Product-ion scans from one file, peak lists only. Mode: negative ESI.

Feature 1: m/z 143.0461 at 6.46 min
137.1101 (100), 129.0568 (13), 130.0631 (11), 137.0356 (7), 128.0505 (6), 131.0695 (5), 94.0297 (5), 93.0345 (4), 138.1134 (4)

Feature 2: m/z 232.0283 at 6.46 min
215.0098 (100)

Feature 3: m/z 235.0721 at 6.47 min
217.0294 (100), 216.9965 (45), 89.0242 (44), 119.0348 (40), 217.0140 (39)

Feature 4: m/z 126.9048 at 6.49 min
119.0502 (100), 119.0248 (6), 120.0535 (3), 118.9268 (2)

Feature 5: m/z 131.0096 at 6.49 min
129.0556 (100), 85.0294 (15), 128.0101 (9), 128.0716 (3), 101.0607 (3)

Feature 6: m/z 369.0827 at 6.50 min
132.9463 (100), 156.9909 (14), 289.3180 (2)

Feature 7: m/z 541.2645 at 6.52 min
450.1556 (100), 274.0761 (33), 273.0726 (21), 432.1450 (14), 406.1659 (10), 392.1504 (6), 175.0723 (5), 432.8245 (5), 388.1557 (4), 274.1967 (4), 413.8246 (4), 202.0916 (4), 414.8136 (4), 201.0880 (3), 131.0825 (3), 344.1658 (3), 316.1710 (3), 176.0757 (3)

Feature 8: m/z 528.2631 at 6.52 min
445.3324 (100), 401.3426 (16), 427.3217 (10), 445.1906 (7), 292.8913 (5), 222.1624 (4), 383.3318 (4), 274.8806 (2), 314.8732 (2)

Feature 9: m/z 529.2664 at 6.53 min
212.0022 (100), 446.3354 (41), 402.3459 (5), 428.3254 (3), 446.1935 (3), 446.9930 (2)

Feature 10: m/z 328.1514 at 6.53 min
277.8768 (100), 78.9590 (21), 140.0118 (11), 259.9447 (8), 295.8878 (4), 275.8804 (3), 235.9200 (2)

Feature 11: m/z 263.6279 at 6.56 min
124.0073 (100), 248.9730 (14), 169.0142 (5)

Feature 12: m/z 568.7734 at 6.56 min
465.3582 (100), 447.3478 (15), 465.3046 (12), 421.3686 (8), 279.2332 (2), 403.3587 (2), 215.1651 (2)

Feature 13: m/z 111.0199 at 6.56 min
104.0352 (100)

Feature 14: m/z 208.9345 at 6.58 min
103.9201 (100), 149.9131 (42), 195.0661 (12), 196.0249 (7), 181.0016 (7), 136.0529 (4), 195.9060 (3), 167.9235 (3)

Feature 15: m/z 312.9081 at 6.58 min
283.2642 (100), 103.0400 (50), 145.0617 (3), 89.0243 (3)

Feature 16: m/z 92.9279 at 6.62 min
91.0286 (100), 89.0129 (2)

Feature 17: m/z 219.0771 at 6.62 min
127.0012 (100), 141.0168 (22), 126.9051 (3)

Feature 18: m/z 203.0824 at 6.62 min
118.0509 (100), 192.0594 (4)

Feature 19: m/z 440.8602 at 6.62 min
365.2698 (100), 321.2799 (66), 347.2591 (13), 365.1973 (8), 303.2693 (7), 249.2219 (3), 285.0403 (3)

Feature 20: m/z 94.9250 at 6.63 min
92.9279 (100), 93.0346 (2)

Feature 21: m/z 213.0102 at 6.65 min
120.0124 (100), 202.0486 (51), 107.0502 (15), 141.9944 (7), 106.0424 (7)

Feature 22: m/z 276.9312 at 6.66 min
88.0403 (100), 130.0621 (17)

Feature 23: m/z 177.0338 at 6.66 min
171.0199 (100), 171.1390 (6), 171.1026 (2)

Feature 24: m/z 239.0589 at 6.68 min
88.0404 (100), 218.1034 (52), 146.0823 (44)

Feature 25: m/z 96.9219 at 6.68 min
93.0345 (100)

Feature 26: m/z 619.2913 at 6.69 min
391.2855 (100), 487.3407 (7), 409.2959 (6)

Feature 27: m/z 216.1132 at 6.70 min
204.0665 (100), 158.0611 (26), 186.0560 (15), 116.0505 (5), 204.0302 (4), 142.0661 (4)

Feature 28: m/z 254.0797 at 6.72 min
154.0621 (100), 137.0355 (5), 176.0439 (4), 93.0457 (2)

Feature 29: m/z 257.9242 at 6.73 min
141.0170 (100), 241.2170 (19), 143.0214 (11), 241.0249 (4), 162.8210 (3), 229.7464 (3), 187.8238 (2), 87.8951 (2), 171.1731 (2), 94.0335 (2)

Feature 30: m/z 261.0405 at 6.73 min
245.0487 (100), 165.0920 (46), 80.9651 (17), 79.9573 (8)

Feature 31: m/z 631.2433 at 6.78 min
491.3734 (100), 473.3630 (10), 447.3841 (8)

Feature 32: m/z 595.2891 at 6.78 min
126.9049 (100), 280.2361 (30), 279.2327 (10), 477.2810 (5), 196.0378 (2)

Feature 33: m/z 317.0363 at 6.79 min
290.0992 (100), 232.9245 (85), 273.0725 (59), 202.1196 (29), 272.0885 (19), 228.0988 (18), 311.0197 (18), 201.0880 (16), 157.0981 (16), 246.1093 (15), 301.0353 (15), 158.1298 (14), 201.0517 (13), 233.9240 (11), 184.1091 (8), 185.0930 (5), 157.0617 (4), 171.0775 (4)

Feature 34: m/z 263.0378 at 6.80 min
248.1031 (100), 157.0641 (28), 185.0994 (20), 201.0815 (14), 185.0867 (13), 156.0883 (8), 140.0933 (7), 90.0318 (5), 188.0927 (5), 230.0925 (4), 196.0644 (3), 154.0727 (3), 248.0508 (3), 75.0127 (3), 203.1101 (2), 143.0849 (2)

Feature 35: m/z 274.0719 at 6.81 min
255.2327 (100), 255.1244 (48), 255.1134 (38), 175.0247 (26), 96.9600 (23), 145.0618 (16), 254.9815 (10), 255.1597 (5), 212.1080 (4), 75.0280 (3), 240.0900 (3), 172.9580 (3)

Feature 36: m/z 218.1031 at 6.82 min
172.9578 (100), 154.9472 (98), 92.9280 (6), 102.1059 (4)

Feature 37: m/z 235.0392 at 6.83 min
216.0131 (100), 216.1134 (66), 215.9941 (46), 125.0743 (25), 144.0302 (20), 171.1203 (13), 77.0285 (7), 153.0967 (7), 215.9134 (5), 75.0128 (5)

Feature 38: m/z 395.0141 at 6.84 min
300.0049 (100), 343.9948 (77), 256.0150 (41), 227.9838 (12), 158.9623 (9), 245.9942 (6), 103.9202 (5), 274.0255 (5), 271.9733 (4), 212.0253 (3), 104.9279 (2), 167.9626 (2)

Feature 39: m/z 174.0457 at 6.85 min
167.0437 (100), 150.0172 (32), 127.0512 (10), 128.0352 (4), 168.0278 (4)

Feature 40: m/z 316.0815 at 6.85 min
137.0244 (100), 271.0804 (97), 289.0912 (78), 261.0960 (32), 289.1092 (20), 247.0804 (16), 246.0726 (14), 244.0847 (9), 288.0832 (9), 216.0899 (6), 129.0557 (5), 93.0345 (3), 209.0453 (3), 274.0673 (2)

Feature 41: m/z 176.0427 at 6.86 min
87.0087 (100)

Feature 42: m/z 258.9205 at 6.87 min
241.0869 (100), 167.0865 (50), 241.1807 (6), 241.2169 (4)

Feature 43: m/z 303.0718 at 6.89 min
258.0980 (100), 275.8800 (20), 196.0977 (17), 240.0875 (11), 276.1084 (9), 178.0872 (2)

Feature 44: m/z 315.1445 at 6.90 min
232.9244 (100), 234.9208 (32), 126.9049 (17), 288.9474 (3), 288.8974 (3), 244.9087 (3)

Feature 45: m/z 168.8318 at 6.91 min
103.0036 (100), 163.0248 (8)

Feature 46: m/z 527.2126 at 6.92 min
445.3322 (100), 401.3425 (16), 427.3218 (10), 292.8913 (6), 445.2993 (4), 222.1624 (4), 383.3318 (3), 274.8806 (3), 314.8731 (3)

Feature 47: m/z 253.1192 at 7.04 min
216.9106 (100), 234.9210 (79), 214.9141 (4)

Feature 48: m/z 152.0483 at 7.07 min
146.9084 (100), 147.0200 (18), 147.0281 (7), 103.9567 (7)

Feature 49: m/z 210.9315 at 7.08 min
152.0564 (100), 197.0496 (43), 93.0345 (14), 103.0077 (2), 153.0597 (2)

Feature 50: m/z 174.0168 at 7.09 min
167.0209 (100), 124.0151 (27), 96.0202 (3), 168.0243 (3)

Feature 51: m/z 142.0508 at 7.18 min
137.1102 (100), 136.1038 (34), 137.0356 (20), 93.0345 (20), 129.0569 (20), 128.0507 (15), 130.0632 (12), 94.0298 (12), 136.0166 (8), 137.0244 (6), 136.0404 (6), 92.0505 (4), 131.0694 (3), 135.9708 (3), 108.0215 (3), 136.8630 (3)

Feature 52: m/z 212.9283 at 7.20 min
131.0826 (100), 170.0935 (33), 201.1357 (22), 202.1195 (4), 114.0559 (3), 126.1036 (2), 113.0720 (2), 145.0982 (2)

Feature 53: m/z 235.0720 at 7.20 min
217.0294 (100), 216.9965 (45), 89.0242 (44), 119.0348 (40), 217.0140 (39)

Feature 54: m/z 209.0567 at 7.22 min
196.0614 (100), 134.0611 (10), 152.0716 (7), 109.0294 (5), 196.0252 (4), 86.0247 (4), 181.0015 (4), 94.0297 (3)

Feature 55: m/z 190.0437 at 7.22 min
80.9651 (100), 182.0129 (41), 182.0934 (16), 111.0925 (4), 149.9868 (4), 86.0247 (3)

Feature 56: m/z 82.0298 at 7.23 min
82.0298 (100)

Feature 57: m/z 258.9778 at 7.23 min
241.0869 (100), 167.0865 (50), 241.1807 (6), 241.2169 (4)

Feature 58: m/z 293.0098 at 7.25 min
129.0557 (100), 115.0400 (86), 155.0326 (12), 267.0847 (11), 169.0481 (10), 267.2329 (3), 185.1184 (3), 184.0353 (3)

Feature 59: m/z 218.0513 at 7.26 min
164.0176 (100), 166.0621 (42), 208.0072 (12), 137.0066 (9), 82.0298 (4), 164.0718 (3), 208.0644 (3), 125.0356 (3)

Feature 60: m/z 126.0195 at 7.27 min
119.0502 (100), 118.9182 (59), 119.0250 (26), 120.0536 (3), 118.9807 (2), 93.0345 (2)

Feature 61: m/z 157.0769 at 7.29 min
154.9474 (100), 154.0622 (5), 112.0152 (5)

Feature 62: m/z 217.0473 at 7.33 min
207.0120 (100), 207.0661 (8), 164.0175 (5), 166.0620 (4), 113.0243 (3), 208.0066 (3), 208.0158 (2), 207.1026 (2)

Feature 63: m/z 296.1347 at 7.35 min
271.2276 (100), 225.2223 (95), 253.2174 (3), 271.1913 (3)

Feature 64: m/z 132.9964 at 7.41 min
130.0873 (100), 88.0404 (3), 131.0905 (2)

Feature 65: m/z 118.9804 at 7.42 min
116.0716 (100), 116.9284 (7), 116.0352 (3), 117.0749 (3)

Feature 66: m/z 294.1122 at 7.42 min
124.0073 (100), 79.9573 (2)

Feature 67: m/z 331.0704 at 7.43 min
300.0183 (100), 176.0716 (50), 220.0614 (48), 256.0283 (15), 300.0385 (7), 148.0768 (5), 198.9919 (5), 96.9599 (4)

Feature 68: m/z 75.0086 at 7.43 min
75.0087 (100)

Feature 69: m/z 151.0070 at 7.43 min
145.0982 (100), 146.1015 (4), 146.0246 (2)

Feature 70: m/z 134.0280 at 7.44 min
113.0243 (100), 85.0658 (8), 131.0712 (7), 127.9295 (5)

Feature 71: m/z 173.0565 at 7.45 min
166.0453 (100), 108.0216 (25), 167.0350 (21), 166.0389 (19), 152.0115 (14), 167.0866 (6), 122.1056 (5), 167.0713 (5), 166.0955 (4), 123.0450 (4), 82.0298 (3)

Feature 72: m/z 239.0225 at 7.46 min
88.0404 (100), 218.1034 (52), 146.0823 (44)

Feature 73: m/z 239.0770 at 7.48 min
219.0774 (100), 132.0454 (22), 175.0876 (14), 144.0454 (13), 201.0668 (5), 88.0403 (5), 219.1060 (3), 158.0610 (2)

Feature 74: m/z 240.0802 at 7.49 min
134.0281 (100), 120.0124 (59), 221.0600 (48), 221.1547 (10), 86.0247 (3)
